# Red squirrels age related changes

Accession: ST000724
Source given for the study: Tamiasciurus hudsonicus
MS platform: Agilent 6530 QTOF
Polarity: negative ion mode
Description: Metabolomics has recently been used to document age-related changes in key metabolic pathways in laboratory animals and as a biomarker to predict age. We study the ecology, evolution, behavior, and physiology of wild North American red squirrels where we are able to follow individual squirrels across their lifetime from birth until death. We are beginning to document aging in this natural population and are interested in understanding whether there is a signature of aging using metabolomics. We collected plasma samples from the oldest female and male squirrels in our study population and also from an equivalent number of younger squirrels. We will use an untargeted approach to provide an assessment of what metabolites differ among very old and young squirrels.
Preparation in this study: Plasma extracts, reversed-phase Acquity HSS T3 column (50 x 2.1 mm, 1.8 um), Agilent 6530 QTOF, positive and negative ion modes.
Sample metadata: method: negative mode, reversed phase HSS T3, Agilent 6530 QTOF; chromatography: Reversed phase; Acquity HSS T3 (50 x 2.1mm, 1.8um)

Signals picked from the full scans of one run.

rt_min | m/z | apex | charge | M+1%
12.37 | 618.732 | 1.5e3 | - | -
12.41 | 495.224 | 2.5e3 | 1 | 44
12.42 | 583.258 | 5.5e3 | 1 | 41
12.45 | 343.995 | 1.8e3 | - | -
12.46 | 171.102 | 1.9e3 | - | -
12.46 | 221.843 | 1.5e3 | - | -
12.47 | 246.075 | 2.2e3 | - | -
12.49 | 352.086 | 3.4e3 | - | -
12.50 | 323.113 | 1.8e3 | - | -
12.51 | 360.103 | 2.4e3 | - | -
12.54 | 242.945 | 1.6e3 | - | -
12.65 | 891.495 | 7.9e3 | 2 | 104
12.67 | 239.091 | 3.1e3 | - | -
12.69 | 970.529 | 1.9e3 | 2 | 103
12.70 | 190.928 | 1.9e3 | - | -
12.70 | 824.909 | 1.5e3 | 2 | 86
12.73 | 261.023 | 1.4e3 | - | -
12.73 | 245.083 | 1.4e3 | - | -
12.79 | 230.057 | 2.0e3 | - | -
12.80 | 361.223 | 1.5e3 | 1 | 22
12.81 | 219.847 | 1.9e3 | - | -
12.82 | 307.118 | 2.9e3 | 1 | 17
12.83 | 215.869 | 1.7e3 | - | -
12.83 | 256.955 | 1.5e3 | - | -
12.86 | 984.431 | 2.2e3 | 1 | 53
12.86 | 130.949 | 1.6e3 | - | -
12.87 | 134.869 | 1.4e3 | - | -
12.88 | 884.414 | 3.0e3 | 2 | 97
12.88 | 885.411 | 1.4e3 | - | -
12.95 | 451.141 | 2.9e3 | - | -
12.96 | 385.156 | 3.4e3 | - | -
12.98 | 242.947 | 1.6e3 | - | -
12.99 | 738.833 | 1.6e3 | 2 | 78
12.99 | 173.118 | 1.6e3 | - | -
13.00 | 727.844 | 5.3e3 | 2 | 87
13.00 | 407.208 | 2.0e3 | - | -
13.01 | 397.179 | 2.2e3 | 1 | 21
13.03 | 134.866 | 1.8e3 | - | -
13.08 | 191.019 | 1.5e3 | - | -
13.11 | 702.385 | 1.5e3 | 1 | 48
13.14 | 361.223 | 3.6e3 | 1 | 25
13.15 | 331.154 | 1.9e3 | - | -
13.18 | 201.113 | 4.3e3 | 1 | 15
13.19 | 283.118 | 3.8e3 | 1 | 19
13.19 | 589.303 | 2.4e3 | 1 | 37
13.20 | 508.279 | 3.3e3 | 1 | 27
13.21 | 515.166 | 1.7e3 | 1 | 24
13.21 | 397.937 | 1.5e3 | - | -
13.22 | 471.203 | 6.6e3 | 1 | 28
13.22 | 493.185 | 3.2e3 | - | -
13.22 | 271.074 | 2.1e3 | - | -
13.22 | 359.962 | 2.0e3 | - | -
13.22 | 315.041 | 1.6e3 | - | -
13.23 | 289.106 | 5.1e3 | 1 | 15
13.23 | 457.224 | 2.8e3 | - | -
13.23 | 73.030 | 2.1e3 | - | -
13.23 | 325.067 | 2.1e3 | 1 | 22
13.23 | 313.079 | 1.7e3 | - | -
13.23 | 293.057 | 1.7e3 | - | -
13.23 | 251.038 | 1.7e3 | - | -
13.23 | 319.051 | 1.6e3 | - | -
13.23 | 357.096 | 1.8e3 | - | -
13.23 | 317.106 | 1.4e3 | - | -
13.26 | 530.165 | 1.6e3 | 1 | 32
13.28 | 159.102 | 7.6e3 | 1 | 9
13.28 | 200.129 | 5.0e3 | 1 | 11
13.29 | 265.851 | 1.6e3 | - | -
13.30 | 409.221 | 1.4e3 | - | -
13.32 | 213.113 | 3.8e3 | 1 | 18
13.32 | 189.092 | 1.7e3 | - | -
13.38 | 361.223 | 2.3e3 | 1 | 24
13.41 | 437.054 | 2.1e3 | - | -
13.42 | 242.945 | 1.6e3 | - | -
13.44 | 225.063 | 2.1e3 | - | -
13.45 | 385.170 | 3.0e3 | 1 | 25
13.46 | 190.933 | 1.7e3 | - | -
13.48 | 207.931 | 1.6e3 | - | -
13.51 | 223.097 | 2.2e3 | - | -
13.51 | 413.201 | 1.9e3 | 1 | 24
13.51 | 190.931 | 1.6e3 | - | -
13.58 | 313.120 | 3.1e3 | - | -
13.58 | 405.192 | 7.7e3 | 1 | 27
13.59 | 422.182 | 1.9e3 | 1 | 40
13.61 | 242.947 | 1.6e3 | - | -
13.63 | 134.869 | 1.6e3 | - | -
13.65 | 954.992 | 4.4e3 | 2 | 89
13.65 | 967.003 | 2.1e3 | - | -
13.65 | 213.112 | 1.8e3 | - | -
13.66 | 381.124 | 3.3e3 | 1 | 22
13.66 | 345.146 | 3.0e3 | 1 | 21
13.68 | 462.178 | 1.9e3 | 1 | 33
13.69 | 343.212 | 2.9e3 | 1 | 20
13.73 | 222.113 | 3.3e3 | - | -
13.73 | 309.101 | 2.2e3 | - | -
13.75 | 185.117 | 1.5e3 | - | -
13.78 | 130.947 | 2.1e3 | - | -
13.81 | 246.906 | 3.8e3 | - | -
13.81 | 377.162 | 1.7e3 | 1 | 24
13.82 | 244.908 | 3.9e3 | - | -
13.82 | 248.901 | 1.5e3 | - | -
